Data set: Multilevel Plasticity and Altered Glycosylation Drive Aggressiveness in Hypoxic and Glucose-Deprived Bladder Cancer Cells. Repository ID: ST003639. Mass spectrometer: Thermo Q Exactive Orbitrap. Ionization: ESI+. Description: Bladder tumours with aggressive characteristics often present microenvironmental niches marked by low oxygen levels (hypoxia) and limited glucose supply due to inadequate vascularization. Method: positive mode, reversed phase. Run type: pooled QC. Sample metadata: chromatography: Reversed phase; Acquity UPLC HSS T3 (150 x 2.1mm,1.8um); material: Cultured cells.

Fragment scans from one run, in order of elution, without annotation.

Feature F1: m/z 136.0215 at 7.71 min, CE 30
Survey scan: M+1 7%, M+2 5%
109.011 2
136.022 100

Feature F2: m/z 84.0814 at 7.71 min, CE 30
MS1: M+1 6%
53.003 100
56.360 55

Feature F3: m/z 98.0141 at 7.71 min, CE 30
56.943 3
56.966 100
57.046 5
71.941 23
72.938 14
74.998 38
78.000 14
84.004 8
87.005 73
96.010 4

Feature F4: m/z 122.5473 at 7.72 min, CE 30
56.966 38
61.008 6
70.013 35
79.019 100
88.024 33
100.025 2

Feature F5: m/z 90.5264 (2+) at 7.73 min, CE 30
53.152 2
56.966 100
58.505 3
67.511 12
68.323 2
70.013 2
72.045 3
72.082 16
73.049 15
76.516 5
79.019 13
88.024 2
164.984 3

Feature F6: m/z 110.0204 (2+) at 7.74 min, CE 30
65.993 3
71.941 8
72.938 6
74.998 14
77.501 17
77.999 21
84.004 3
86.506 55
87.005 100
87.506 5
88.005 4
95.511 2
96.010 4
98.014 3
98.513 5
112.967 46
113.964 65
130.977 5
131.974 20

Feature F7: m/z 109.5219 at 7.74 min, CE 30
65.993 5
67.055 3
71.941 10
72.938 5
74.998 18
77.999 20
84.004 3
86.007 4
87.005 100
96.010 4
98.014 3

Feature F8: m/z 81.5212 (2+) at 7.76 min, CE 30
56.966 100
63.007 11
65.994 69
71.030 12
72.935 10
77.603 9
79.055 78
83.200 10
92.739 10
97.783 9
112.443 10
112.655 10
138.715 10
145.369 10

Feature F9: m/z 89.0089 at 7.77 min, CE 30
72.045 100

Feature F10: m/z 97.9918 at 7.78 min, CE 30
55.946 3
56.966 100
65.993 3
69.071 3
71.941 22
72.938 8
74.998 42
77.999 7
87.005 57

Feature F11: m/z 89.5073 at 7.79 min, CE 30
72.045 100
72.082 4
73.048 5

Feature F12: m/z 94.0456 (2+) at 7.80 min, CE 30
50.517 2
59.522 6
62.025 14
71.030 100
71.530 11
72.029 4
80.035 11
82.014 5
82.538 4
100.025 5

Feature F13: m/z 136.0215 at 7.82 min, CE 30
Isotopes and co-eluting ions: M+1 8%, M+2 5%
109.011 2
136.022 100

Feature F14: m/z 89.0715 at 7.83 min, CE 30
72.045 100
89.072 6

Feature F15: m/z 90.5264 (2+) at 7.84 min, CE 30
56.966 100
58.505 4
58.550 2
67.511 14
70.013 3
72.082 19
73.042 3
73.048 15
76.516 4
79.019 3
86.955 2
93.241 2
132.420 2
148.877 3
152.924 2
164.978 5

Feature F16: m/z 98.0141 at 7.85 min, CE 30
56.966 100
57.045 4
65.993 5
71.941 20
72.938 13
74.998 27
77.999 4
79.055 4
81.071 5
84.004 3
87.005 39

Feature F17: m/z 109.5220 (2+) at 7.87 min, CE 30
65.993 6
67.055 3
71.941 11
72.938 5
74.998 22
77.501 25
77.999 20
84.004 3
86.007 4
86.506 88
87.005 100
95.511 4
96.010 3
98.014 3
98.513 3
111.969 3
112.967 70
113.964 61
130.977 7
131.974 16

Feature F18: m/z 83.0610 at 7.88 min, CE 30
55.055 70
58.999 17
71.030 100
72.029 20
83.061 52

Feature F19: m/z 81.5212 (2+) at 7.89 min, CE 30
53.039 12
56.966 100
63.007 29
63.180 10
64.015 15
65.994 96
71.030 11
77.915 11
79.055 75
84.388 11
84.713 12
87.883 12
97.025 11
158.879 12

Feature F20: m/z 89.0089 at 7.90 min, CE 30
72.045 100

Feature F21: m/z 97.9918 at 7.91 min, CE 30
56.966 100
57.046 4
65.993 4
71.941 16
72.938 3
74.998 30
78.000 4
87.005 28

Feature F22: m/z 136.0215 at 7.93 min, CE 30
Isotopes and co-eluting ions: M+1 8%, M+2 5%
109.011 2
136.022 100

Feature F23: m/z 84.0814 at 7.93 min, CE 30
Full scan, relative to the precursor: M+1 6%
53.148 76
56.965 80
59.909 69
62.186 74
80.139 81
84.082 100

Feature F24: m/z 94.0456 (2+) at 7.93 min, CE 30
59.522 8
62.025 14
68.527 2
71.030 100
71.530 15
72.029 4
80.035 8
82.015 6
82.538 3
100.025 4

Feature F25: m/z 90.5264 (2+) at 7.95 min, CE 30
56.966 100
58.505 3
65.040 3
67.511 18
72.082 19
73.049 27
79.019 3
118.753 3
119.403 3
164.932 3
164.980 5
165.034 3

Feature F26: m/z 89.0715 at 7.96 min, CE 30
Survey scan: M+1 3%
72.045 100
89.071 6

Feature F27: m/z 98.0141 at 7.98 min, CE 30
55.055 3
56.966 100
57.046 5
71.941 19
72.938 6
74.998 42
81.071 4
87.005 34

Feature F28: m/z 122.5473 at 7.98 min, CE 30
56.966 40
61.008 4
70.013 35
79.019 100
82.014 3
88.024 31
100.025 2

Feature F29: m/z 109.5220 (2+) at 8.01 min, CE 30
65.993 6
67.055 5
71.941 13
72.938 3
74.998 23
77.501 25
77.999 20
84.004 4
86.007 3
86.506 100
87.005 84
87.506 3
95.511 3
96.010 4
98.014 5
98.512 2
111.969 3
112.967 81
113.964 54
130.978 8
131.974 18

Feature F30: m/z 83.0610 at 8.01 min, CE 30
55.055 60
62.025 19
71.030 100
72.029 19
83.061 22

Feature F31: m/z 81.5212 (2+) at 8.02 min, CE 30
50.116 8
53.039 14
56.966 63
63.007 13
65.994 100
72.486 9
79.055 42
79.886 10
106.371 10

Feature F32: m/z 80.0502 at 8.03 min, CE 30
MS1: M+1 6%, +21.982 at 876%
53.003 1
53.039 2
61.011 2
63.999 7
80.050 100

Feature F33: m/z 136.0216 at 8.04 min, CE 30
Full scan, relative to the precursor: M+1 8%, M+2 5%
109.011 1
136.022 100

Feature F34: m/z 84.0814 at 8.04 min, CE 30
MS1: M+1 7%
53.003 100

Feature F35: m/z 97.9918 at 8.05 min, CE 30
56.966 100
57.046 6
65.993 4
71.941 17
72.938 4
74.999 28
78.000 4
84.003 4
87.005 21

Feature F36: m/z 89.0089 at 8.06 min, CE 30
72.045 100

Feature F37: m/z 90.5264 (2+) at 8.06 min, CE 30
50.570 2
56.966 100
58.505 4
64.499 3
67.511 15
70.013 4
72.081 23
73.049 16
75.551 2
76.516 6
79.019 6
81.528 3
88.024 4
119.576 3
164.974 3
164.986 5

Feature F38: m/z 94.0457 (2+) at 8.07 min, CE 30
50.517 2
58.999 2
59.522 9
62.025 13
68.527 2
71.030 100
71.530 14
72.029 6
80.035 9
82.015 7
82.538 5
100.025 5

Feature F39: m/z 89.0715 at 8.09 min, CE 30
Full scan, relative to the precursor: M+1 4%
72.045 100
89.072 7

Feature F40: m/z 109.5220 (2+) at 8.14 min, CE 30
65.993 7
67.055 4
71.941 14
72.938 3
74.998 22
77.501 26
77.999 12
84.003 4
86.506 100
87.005 54
95.511 4
96.010 3
98.014 5
98.513 3
112.967 73
113.964 38
130.977 7
131.975 10

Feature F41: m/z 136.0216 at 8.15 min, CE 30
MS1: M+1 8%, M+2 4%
109.011 2
136.022 100

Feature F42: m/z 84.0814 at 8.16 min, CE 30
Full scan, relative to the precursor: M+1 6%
53.003 100
62.497 83

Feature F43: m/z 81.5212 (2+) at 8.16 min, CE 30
50.543 9
52.684 11
53.003 10
53.315 9
54.164 9
55.507 12
56.750 11
56.966 58
59.806 9
63.007 24
65.994 100
68.774 11
72.304 11
79.055 51
98.488 11
104.843 12
125.764 12
145.340 13

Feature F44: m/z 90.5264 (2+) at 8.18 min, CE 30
56.966 100
57.294 3
57.594 3
58.505 13
61.474 3
65.040 4
67.511 18
72.045 5
72.082 26
73.049 28
76.516 5
79.019 4
88.024 3
88.940 3
101.227 3
113.783 3
164.140 4
164.925 5
164.980 6
165.029 3

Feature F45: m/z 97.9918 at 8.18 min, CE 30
56.966 100
62.994 3
71.941 19
72.938 4
74.998 23
87.005 8

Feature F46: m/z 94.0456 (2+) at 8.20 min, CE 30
58.998 2
59.522 7
62.025 14
71.030 100
71.530 16
72.029 5
80.035 9
82.014 6
82.538 4
100.025 5

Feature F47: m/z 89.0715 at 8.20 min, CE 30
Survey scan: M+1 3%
72.045 100
89.072 7

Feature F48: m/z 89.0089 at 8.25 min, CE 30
72.045 100

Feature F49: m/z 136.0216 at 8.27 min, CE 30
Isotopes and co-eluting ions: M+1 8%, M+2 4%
109.011 2
136.022 100

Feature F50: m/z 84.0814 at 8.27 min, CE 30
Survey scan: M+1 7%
59.987 69
79.609 77
84.082 100

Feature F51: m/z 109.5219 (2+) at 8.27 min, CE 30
65.993 8
67.055 5
71.941 14
74.998 19
77.501 26
77.999 11
84.004 5
86.506 100
87.004 47
95.511 6
96.010 3
98.014 5
98.513 3
112.967 83
113.964 30
130.977 8
131.974 7

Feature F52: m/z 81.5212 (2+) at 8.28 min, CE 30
56.966 61
59.825 9
60.545 9
63.007 22
65.994 100
70.689 11
79.055 67
89.573 10
92.621 14
127.803 12
128.634 13

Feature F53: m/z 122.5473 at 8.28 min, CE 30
56.966 41
61.008 5
70.013 38
79.019 100
82.015 3
88.024 33
100.025 3

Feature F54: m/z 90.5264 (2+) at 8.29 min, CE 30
53.932 3
56.966 100
58.505 5
66.767 4
67.511 18
72.082 43
73.049 31
79.019 10
105.877 4
164.979 5

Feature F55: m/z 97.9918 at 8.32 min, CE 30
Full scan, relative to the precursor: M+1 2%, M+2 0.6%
56.966 100
57.045 8
71.941 24
74.998 25
87.005 9

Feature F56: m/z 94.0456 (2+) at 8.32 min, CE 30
58.999 3
59.522 8
62.025 11
71.030 100
71.530 14
72.029 5
80.035 9
82.014 5
82.538 5
100.025 4

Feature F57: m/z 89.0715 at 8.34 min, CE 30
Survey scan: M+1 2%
72.045 100
89.072 7

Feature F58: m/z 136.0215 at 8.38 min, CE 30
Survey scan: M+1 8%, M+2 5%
109.011 3
136.022 100

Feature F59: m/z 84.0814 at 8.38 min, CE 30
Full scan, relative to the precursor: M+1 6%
53.003 31
53.106 35
66.315 35
84.081 100

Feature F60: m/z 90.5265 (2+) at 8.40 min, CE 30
50.845 3
56.258 4
56.966 100
65.039 5
67.511 20
70.195 3
72.045 7
72.082 35
73.048 35
76.516 7
79.019 11
81.100 4
84.675 4
88.024 4
164.768 4
164.982 6
165.033 5

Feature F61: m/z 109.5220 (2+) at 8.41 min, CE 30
65.993 6
67.055 5
71.941 13
74.998 26
77.501 23
77.999 5
84.004 5
86.506 100
87.004 29
98.014 4
112.967 77
113.964 18
130.978 8
131.974 6

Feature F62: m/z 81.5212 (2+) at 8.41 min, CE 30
50.497 13
53.322 15
56.966 68
63.007 27
65.557 16
65.994 100
67.737 16
79.055 95
130.732 16
147.319 23

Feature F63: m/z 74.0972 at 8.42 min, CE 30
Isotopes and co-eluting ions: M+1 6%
56.224 1
64.664 1
74.097 100
